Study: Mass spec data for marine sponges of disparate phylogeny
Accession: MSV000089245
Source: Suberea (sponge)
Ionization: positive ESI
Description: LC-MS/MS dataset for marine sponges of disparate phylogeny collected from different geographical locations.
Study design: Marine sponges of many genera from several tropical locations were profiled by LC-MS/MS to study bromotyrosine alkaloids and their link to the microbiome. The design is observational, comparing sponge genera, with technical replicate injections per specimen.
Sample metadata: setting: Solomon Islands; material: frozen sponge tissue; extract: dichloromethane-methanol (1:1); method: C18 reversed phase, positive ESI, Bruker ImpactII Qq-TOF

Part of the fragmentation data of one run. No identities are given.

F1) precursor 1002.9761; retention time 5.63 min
497.0126 = 999
495.0144 = 446
499.0108 = 421
498.0158 = 186
496.0179 = 95
500.0140 = 66
464.9861 = 55
466.9844 = 24
462.9888 = 24

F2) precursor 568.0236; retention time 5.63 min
122.0719 = 999
503.9731 = 322
535.9994 = 317
110.0718 = 255
501.9753 = 166
534.0014 = 164
505.9703 = 151
537.9982 = 124
197.1044 = 95
80.0501 = 86
568.0248 = 86
126.0670 = 83
139.0983 = 76
504.9757 = 66
123.0745 = 58
537.0027 = 53
566.0248 = 51
137.0826 = 42
112.0517 = 41
154.0979 = 39
152.0830 = 39
112.0764 = 38

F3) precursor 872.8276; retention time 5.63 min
392.9281 = 999
436.9182 = 939
390.9303 = 459
434.9202 = 410
394.9263 = 402
438.9164 = 361
319.9117 = 192
331.9116 = 158
437.9214 = 134
393.9316 = 131
291.8806 = 88
317.9135 = 85
321.9092 = 75
329.9131 = 75
435.9233 = 73
391.9332 = 67
303.9164 = 64
252.9929 = 60
333.9098 = 58
250.9950 = 56
312.0124 = 50
167.0935 = 50

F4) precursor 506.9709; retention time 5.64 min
167.0936 = 999
506.9724 = 657
124.0874 = 649
504.9729 = 607
96.0560 = 384
110.0717 = 232
168.0958 = 216
125.0902 = 78
122.0717 = 57
82.0657 = 46
503.9885 = 42
97.0627 = 40
167.1906 = 31
141.1141 = 26
97.0760 = 23
125.0716 = 21

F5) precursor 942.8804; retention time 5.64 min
506.9714 = 999
167.0933 = 573
504.9731 = 508
508.9694 = 447
507.9756 = 210
505.9810 = 155
509.9722 = 65
168.0959 = 54
124.0874 = 34
503.9888 = 33

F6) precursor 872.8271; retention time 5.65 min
392.9275 = 999
436.9174 = 936
390.9294 = 480
434.9193 = 415
394.9258 = 393
438.9156 = 370
319.9109 = 186
331.9112 = 162
393.9309 = 132
437.9207 = 125
291.8799 = 100
317.9131 = 86
329.9128 = 81
391.9325 = 74
321.9092 = 74
333.9089 = 67
250.9946 = 64
435.9230 = 62
303.9163 = 61
252.9923 = 58
312.0112 = 52
289.8819 = 47

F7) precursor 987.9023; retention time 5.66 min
138.0665 = 999
181.0723 = 943
519.9664 = 649
551.9934 = 552
208.0833 = 313
517.9689 = 287
549.9960 = 269
521.9645 = 261
553.9924 = 254
552.9941 = 240
506.9712 = 225
554.9929 = 208
155.0931 = 179
520.9686 = 128
167.0931 = 127
504.9699 = 115
122.0715 = 82
508.9696 = 80
182.0752 = 76
136.0874 = 71
550.9977 = 67
518.9707 = 58

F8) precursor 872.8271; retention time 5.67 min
392.9271 = 999
436.9168 = 919
390.9291 = 460
434.9189 = 409
394.9253 = 386
438.9150 = 365
319.9107 = 186
331.9104 = 160
437.9202 = 131
393.9305 = 126
291.8797 = 86
317.9128 = 83
329.9129 = 74
321.9089 = 71
435.9225 = 65
333.9091 = 64
391.9323 = 61
303.9160 = 61
250.9944 = 56
252.9921 = 55
312.0106 = 50
314.0091 = 45

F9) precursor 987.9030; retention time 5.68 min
138.0663 = 999
181.0721 = 996
519.9656 = 663
551.9927 = 607
208.0831 = 338
517.9688 = 314
553.9914 = 282
549.9971 = 280
521.9638 = 274
552.9928 = 267
554.9915 = 230
155.0930 = 186
136.0872 = 156
520.9658 = 130
506.9702 = 129
167.0930 = 93
122.0717 = 82
504.9671 = 78
182.0753 = 78
550.9970 = 75
518.9690 = 64
139.0692 = 63

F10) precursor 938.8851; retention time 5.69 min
506.9703 = 999
504.9724 = 854
167.0929 = 694
505.9795 = 182
508.9686 = 180
507.9747 = 108
503.9885 = 66
168.0956 = 36
124.0872 = 32

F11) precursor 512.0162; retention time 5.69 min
167.0929 = 999
508.9689 = 848
124.0871 = 386
509.9716 = 252
168.0956 = 143
96.0559 = 143
110.0715 = 76
125.0900 = 46

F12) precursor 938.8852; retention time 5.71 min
506.9698 = 999
504.9717 = 853
167.0927 = 690
505.9798 = 199
508.9680 = 183
507.9743 = 112
503.9877 = 82
124.0870 = 38
168.0954 = 35

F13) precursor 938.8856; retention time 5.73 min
506.9693 = 999
504.9713 = 859
167.0925 = 729
505.9808 = 253
508.9675 = 183
503.9872 = 128
507.9746 = 121
124.0868 = 46
168.0953 = 38
141.1134 = 31

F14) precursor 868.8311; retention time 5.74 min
390.9283 = 999
392.9264 = 994
436.9162 = 918
434.9182 = 912
317.9123 = 192
319.9102 = 186
394.9247 = 166
331.9100 = 152
329.9123 = 152
438.9144 = 144
435.9212 = 121
391.9316 = 106
250.9937 = 100
291.8800 = 95
289.8806 = 89
312.0100 = 87
393.9297 = 86
437.9197 = 83
222.9986 = 63
303.9151 = 59
301.9174 = 58
171.0679 = 47

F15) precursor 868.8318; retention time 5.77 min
390.9278 = 999
392.9258 = 984
436.9154 = 895
434.9175 = 885
317.9115 = 189
319.9098 = 187
329.9114 = 172
394.9240 = 165
331.9095 = 157
438.9137 = 150
435.9207 = 114
391.9310 = 111
250.9936 = 98
291.8793 = 96
289.8806 = 92
437.9191 = 87
393.9292 = 81
312.0098 = 77
303.9142 = 64
222.9987 = 63
301.9165 = 62
171.0675 = 51

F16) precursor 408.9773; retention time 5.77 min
408.9750 = 999
406.9772 = 124
102.0541 = 101
167.0925 = 100
124.0867 = 65
110.0713 = 61
278.8848 = 49

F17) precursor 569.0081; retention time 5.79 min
122.0715 = 999
197.1036 = 465
569.0076 = 287
110.0715 = 273
503.9702 = 170
535.9963 = 152
536.9835 = 149
567.0094 = 141
504.9564 = 118
80.0498 = 99
537.9935 = 97
505.9673 = 86
534.9850 = 80
155.0824 = 76
137.0825 = 73
538.9804 = 72
123.0746 = 66
501.9735 = 63
502.9577 = 55
533.9981 = 53
112.0509 = 51
126.0664 = 50

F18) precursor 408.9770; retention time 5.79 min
408.9771 = 999
406.9785 = 156
167.0932 = 154
124.0872 = 110
262.0269 = 108
110.0717 = 100
378.9450 = 78
261.0266 = 72
278.8856 = 71
102.0555 = 64
276.8857 = 51

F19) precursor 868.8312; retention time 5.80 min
392.9275 = 999
390.9292 = 989
434.9191 = 885
436.9171 = 859
319.9106 = 202
317.9125 = 180
331.9109 = 171
329.9129 = 162
394.9254 = 158
438.9157 = 153
391.9325 = 120
435.9224 = 112
250.9942 = 98
289.8814 = 92
291.8807 = 91
437.9208 = 86
393.9302 = 83
312.0111 = 78
222.9994 = 66
303.9162 = 57
301.9182 = 56
171.0685 = 47

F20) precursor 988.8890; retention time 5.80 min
181.0724 = 999
552.9767 = 772
520.9506 = 662
138.0664 = 517
550.9790 = 386
554.9763 = 353
518.9525 = 321
522.9486 = 278
551.9925 = 215
519.9658 = 208
553.9843 = 205
136.0874 = 167
521.9586 = 161
550.0082 = 118
208.0835 = 87
182.0752 = 70
517.9775 = 66
155.0931 = 56
167.0931 = 54
555.9810 = 52
523.9534 = 38
139.0694 = 32

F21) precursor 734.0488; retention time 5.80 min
734.0502 = 999
395.1568 = 949
363.1308 = 500
732.0513 = 460
325.1275 = 384
369.1781 = 326
338.1353 = 292
438.1633 = 196
167.0927 = 167
396.1599 = 167
320.1253 = 161
352.1512 = 158
422.1685 = 100
364.1336 = 75
337.1524 = 73
339.1386 = 56
326.1306 = 55
370.1819 = 48
124.0869 = 47
294.8802 = 41
392.9280 = 40
439.1673 = 40

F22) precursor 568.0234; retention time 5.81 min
122.0720 = 999
503.9731 = 349
535.9991 = 337
110.0720 = 215
501.9750 = 178
505.9713 = 165
534.0015 = 163
537.9975 = 156
197.1044 = 152
80.0503 = 89
126.0670 = 88
568.0255 = 78
536.9999 = 73
139.0987 = 69
504.9740 = 68
123.0751 = 66
152.0830 = 45
154.0983 = 42
112.0514 = 38
566.0281 = 36
535.0025 = 36
112.0767 = 35

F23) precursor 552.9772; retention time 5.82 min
138.0670 = 999
181.0731 = 466
520.9531 = 371
136.0878 = 291
518.9565 = 183
519.9716 = 176
522.9509 = 156
521.9637 = 114
517.9853 = 100
110.0722 = 81
96.0453 = 65
167.0939 = 65
140.0827 = 64
124.0878 = 63
552.9824 = 62
139.0700 = 57
94.0660 = 55
179.0938 = 55
208.0840 = 54
122.0722 = 47
126.0669 = 43
182.0760 = 42

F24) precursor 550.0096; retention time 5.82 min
138.0670 = 999
136.0878 = 720
181.0732 = 476
520.9535 = 395
518.9579 = 256
519.9717 = 241
517.9852 = 233
110.0721 = 128
179.0938 = 128
94.0659 = 116
124.0879 = 112
515.9915 = 106
167.0941 = 73
208.0841 = 70
96.0451 = 68
550.0140 = 59
137.0901 = 47
139.0701 = 44
126.0670 = 42
68.0504 = 39
516.9802 = 34
140.0825 = 34

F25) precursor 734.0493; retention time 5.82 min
395.1587 = 999
734.0530 = 685
363.1320 = 442
732.0561 = 314
325.1290 = 248
369.1797 = 239
338.1370 = 211
396.1614 = 175
438.1651 = 133
352.1530 = 115
320.1263 = 88
364.1353 = 79
422.1701 = 70
337.1528 = 58
326.1325 = 39
370.1820 = 38
167.0939 = 36
339.1405 = 33
439.1681 = 30
353.1566 = 26
397.1630 = 23
702.0255 = 20

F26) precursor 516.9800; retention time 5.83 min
138.0670 = 999
181.0732 = 544
167.0939 = 410
164.0719 = 388
208.0842 = 372
181.1097 = 361
137.0481 = 331
516.9827 = 331
124.0878 = 210
514.9819 = 205
155.0934 = 171
110.0720 = 163
278.8856 = 154
276.8871 = 117
294.8810 = 111
96.0452 = 103
501.9624 = 96
138.1034 = 90
183.0897 = 72
68.0503 = 72
122.0724 = 65
292.8838 = 65

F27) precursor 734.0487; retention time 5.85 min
395.1574 = 999
734.0501 = 620
363.1311 = 410
732.0533 = 266
325.1277 = 205
369.1779 = 190
396.1606 = 167
338.1358 = 161
438.1631 = 117
352.1518 = 84
320.1255 = 69
364.1339 = 66
422.1690 = 51
337.1518 = 46
370.1816 = 32
326.1312 = 31
397.1627 = 26
339.1397 = 24
368.1708 = 24
439.1660 = 23
703.0118 = 21

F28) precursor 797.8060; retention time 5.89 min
167.0924 = 999
797.8046 = 161
124.0867 = 129
795.8063 = 107
168.0952 = 81
96.0558 = 38
110.0712 = 29

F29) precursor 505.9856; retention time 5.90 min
167.0899 = 999
124.0849 = 803
96.0542 = 263
110.0696 = 229
503.9789 = 178
97.0616 = 89
141.1113 = 79
168.0927 = 72
122.0692 = 72
125.0879 = 53
294.8735 = 48
171.1213 = 37
82.0641 = 31
210.0952 = 29
194.1004 = 27
296.8716 = 24
292.8762 = 20

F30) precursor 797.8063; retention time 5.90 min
167.0898 = 999
124.0848 = 132
795.7934 = 103
168.0925 = 85
96.0541 = 41
110.0694 = 29
